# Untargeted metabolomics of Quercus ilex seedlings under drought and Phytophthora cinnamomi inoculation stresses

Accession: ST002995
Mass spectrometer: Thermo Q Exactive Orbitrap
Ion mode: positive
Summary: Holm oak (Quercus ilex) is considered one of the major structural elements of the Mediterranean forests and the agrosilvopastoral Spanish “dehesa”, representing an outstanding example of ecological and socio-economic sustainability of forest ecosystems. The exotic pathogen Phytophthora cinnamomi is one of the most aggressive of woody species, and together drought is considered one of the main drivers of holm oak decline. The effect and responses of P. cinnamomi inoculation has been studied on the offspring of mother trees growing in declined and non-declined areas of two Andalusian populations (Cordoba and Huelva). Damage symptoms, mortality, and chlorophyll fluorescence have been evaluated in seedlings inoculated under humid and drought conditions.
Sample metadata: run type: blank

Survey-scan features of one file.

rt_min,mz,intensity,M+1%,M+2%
0.37,252.9433,2.2e5,-,-
0.38,182.9615,5.8e5,-,-
0.38,160.9897,2.7e5,-,-
0.38,204.9686,1.1e6,-,-
0.38,268.9664,2.9e5,-,-
0.38,214.9529,2.8e5,-,-
0.38,189.9759,2.5e5,-,-
0.38,197.0064,2.4e5,-,-
0.39,190.9889,1.7e6,-,-
0.39,158.0026,1.5e6,-,-
0.39,152.9971,1.1e6,-,-
0.39,203.0158,1.1e6,-,-
0.39,106.9917,1.0e6,-,-
0.39,218.9841,9.4e5,-,-
0.39,135.9451,9.2e5,-,-
0.39,189.0003,8.8e5,-,-
0.39,130.0077,7.1e5,-,-
0.39,107.0281,6.6e5,-,-
0.39,153.9556,5.5e5,-,-
0.39,72.9368,5.3e5,-,-
0.39,97.0074,4.7e5,-,-
0.39,148.0182,4.6e5,-,-
0.39,186.9562,4.0e5,-,-
0.39,195.0441,3.5e5,-,-
0.39,177.0334,3.1e5,-,-
0.39,162.0337,2.6e5,-,-
0.39,250.9557,2.4e5,-,-
0.39,176.0130,2.3e5,-,-
0.39,90.9475,2.4e6,-,-
0.39,198.9847,2.4e6,-,-
0.39,131.9740,1.8e6,-,-
0.39,149.9716,1.6e6,-,-
0.39,140.9614,1.3e6,-,-
0.39,164.9478,1.2e6,-,-
0.39,100.9316,9.4e5,-,-
0.39,158.9719,7.5e5,-,-
0.39,146.9372,6.6e5,-,-
0.39,117.9455,6.2e5,-,-
0.39,142.9588,5.3e5,-,-
0.39,121.9658,4.8e5,-,-
0.39,172.9876,4.1e5,-,-
0.39,185.0054,3.5e5,-,-
0.39,176.9738,3.2e5,-,-
0.39,178.9998,2.6e5,-,-
0.39,213.0002,2.6e5,-,-
0.39,172.0181,2.5e5,-,-
0.39,231.0108,2.3e5,-,-
0.40,142.0347,2.0e6,-,-
0.40,86.9925,1.9e6,-,-
0.40,154.9413,1.9e6,-,-
0.40,154.9071,1.9e6,-,-
0.40,137.0292,1.8e6,-,-
0.40,131.9611,1.8e6,-,-
0.40,120.0195,1.7e6,-,-
0.40,147.0135,1.5e6,-,-
0.40,114.4835,9.9e5,-,-
0.40,134.0351,9.8e5,-,-
0.40,184.9692,9.7e5,-,-
0.40,109.9784,8.8e5,-,-
0.40,107.4757,8.6e5,-,-
0.40,163.9872,8.4e5,-,-
0.40,110.0085,8.3e5,-,-
0.40,98.4704,6.8e5,-,-
0.40,135.9561,6.4e5,-,-
0.40,234.8733,5.5e5,-,-
0.40,150.9130,5.3e5,-,-
0.40,88.9523,5.2e5,-,-
0.40,105.4782,5.1e5,-,-
0.40,216.9953,5.0e5,-,-
0.40,168.9228,4.8e5,-,-
0.40,178.9012,4.4e5,-,-
0.40,170.9898,4.2e5,-,-
0.40,123.4888,4.1e5,-,-
0.40,202.9797,3.5e5,-,-
0.40,252.8838,3.4e5,-,-
0.40,121.4913,3.1e5,-,-
0.40,151.9493,3.0e5,-,-
0.40,116.4810,2.9e5,-,-
0.40,156.9744,2.8e5,-,-
0.40,174.9846,2.5e5,-,-
0.40,280.8784,2.3e5,-,-
0.40,127.0343,2.4e6,-,-
0.40,200.9126,2.1e6,-,-
0.40,158.0122,1.8e6,-,-
0.40,181.9025,1.8e6,-,-
0.40,214.9624,1.8e6,-,-
0.40,155.0291,1.5e6,-,-
0.40,177.0067,1.5e6,-,-
0.40,180.9013,1.4e6,-,-
0.40,141.0135,1.4e6,-,-
0.40,168.9570,1.3e6,-,-
0.40,113.0187,1.2e6,-,-
0.40,153.0068,1.2e6,-,-
0.40,179.9024,1.1e6,-,-
0.40,166.9861,1.0e6,-,-
0.40,106.9629,9.5e5,-,-
0.40,228.9074,8.3e5,-,-
0.40,151.0448,8.1e5,-,-
0.40,214.9281,7.9e5,-,-
0.40,181.0016,7.6e5,-,-
0.40,200.9831,7.1e5,-,-
0.40,218.9573,6.4e5,-,-
0.40,252.9180,6.1e5,-,-
0.40,140.9522,6.0e5,-,-
0.40,165.0242,5.7e5,-,-
0.40,171.9915,5.6e5,-,-
0.40,149.9527,4.8e5,-,-
0.40,161.0291,4.8e5,-,-
0.40,232.9731,4.7e5,-,-
0.40,190.9626,4.4e5,-,-
0.40,266.9336,3.9e5,-,-
0.40,223.9284,3.6e5,-,-
0.40,192.9849,3.5e5,-,-
0.40,160.9596,3.3e5,-,-
0.40,204.9781,3.1e5,-,-
0.40,223.9626,2.9e5,-,-
0.40,174.9752,2.7e5,-,-
0.40,88.9905,2.4e5,-,-
0.40,167.9636,2.2e5,-,-
0.41,123.0030,4.4e5,-,-
0.41,205.0114,3.1e5,-,-
0.41,144.9477,2.7e5,-,-
0.42,170.9728,2.9e5,-,-
0.43,192.9920,7.0e5,-,-
0.43,140.0680,2.4e6,-,-
0.43,144.0628,2.3e6,-,-
0.43,156.0418,2.1e6,-,-
0.43,115.0364,1.4e6,-,-
0.43,129.0519,1.3e6,-,-
0.43,175.1186,1.1e6,-,-
0.43,158.9637,1.1e6,-,-
0.43,173.0780,9.7e5,-,-
0.43,236.0711,9.4e5,-,-
0.43,157.0831,8.6e5,-,-
0.43,164.9297,8.3e5,-,-
0.43,215.1249,6.0e5,-,-
0.43,252.0451,5.2e5,-,-
0.43,301.1406,3.7e5,-,-
0.43,185.0416,3.6e5,-,-
0.43,213.1090,3.2e5,-,-
0.43,171.0621,2.9e5,-,-
0.43,213.9166,2.2e5,-,-
0.43,271.1511,2.2e5,-,-
0.44,220.8905,2.2e5,-,-
0.44,164.1278,7.0e5,-,-
0.45,90.0911,3.6e5,-,-
0.46,106.0860,8.5e5,-,-
0.46,120.0653,2.6e5,-,-
0.46,130.0497,2.5e5,-,-
0.47,129.0543,1.8e6,-,-
0.47,198.0969,1.4e6,-,-
0.47,263.9922,1.3e6,-,-
0.47,263.0522,9.6e5,-,-
0.47,265.0002,8.8e5,-,-
0.47,180.0863,8.5e5,-,-
0.47,165.0754,8.1e5,-,-
0.47,280.9951,5.1e5,-,-
0.47,148.0602,5.0e5,-,-
0.47,279.9872,4.3e5,-,-
0.47,233.0628,2.3e5,-,-
0.48,114.0548,2.4e5,-,-
0.48,192.9791,2.4e6,-,-
0.48,116.0704,1.7e6,-,-
0.48,145.0492,1.5e6,-,-
0.48,115.0364,1.4e6,-,-
0.48,261.0366,9.5e5,-,-
0.48,396.0341,9.0e5,-,-
0.48,275.9922,5.5e5,-,-
0.48,244.9504,5.1e5,-,-
0.48,443.0475,4.7e5,-,-
0.48,189.9759,2.5e5,-,-
0.49,291.9871,1.4e6,-,-
0.49,111.0438,1.2e6,-,-
0.49,139.0387,1.1e6,-,-
0.49,157.0493,1.1e6,-,-
0.49,292.9953,9.2e5,-,-
0.49,291.0471,7.3e5,-,-
0.49,154.0440,7.3e5,-,-
0.49,88.1119,6.8e5,-,-
0.49,147.0649,6.4e5,-,-
0.49,202.1798,5.7e5,-,-
0.49,222.1120,5.5e5,-,-
0.49,217.0678,5.0e5,-,-
0.49,163.0598,4.1e5,-,-
0.49,95.0489,2.6e5,-,-
0.49,224.1276,2.5e5,-,-
0.49,212.1125,2.5e5,-,-
0.49,343.9583,2.5e5,-,-
0.49,174.1121,2.4e5,-,-
0.49,83.0489,2.3e5,-,-
0.49,108.0805,1.7e6,-,-
0.49,123.0914,1.4e6,-,-
0.49,134.0809,1.1e6,-,-
0.49,210.1120,1.0e6,-,-
0.49,109.0758,8.4e5,-,-
0.49,113.0595,5.5e5,-,-
0.49,166.1223,3.4e5,-,-
0.49,139.0500,3.3e5,-,-
0.49,135.0437,2.6e5,-,-
0.49,94.0649,2.4e5,-,-
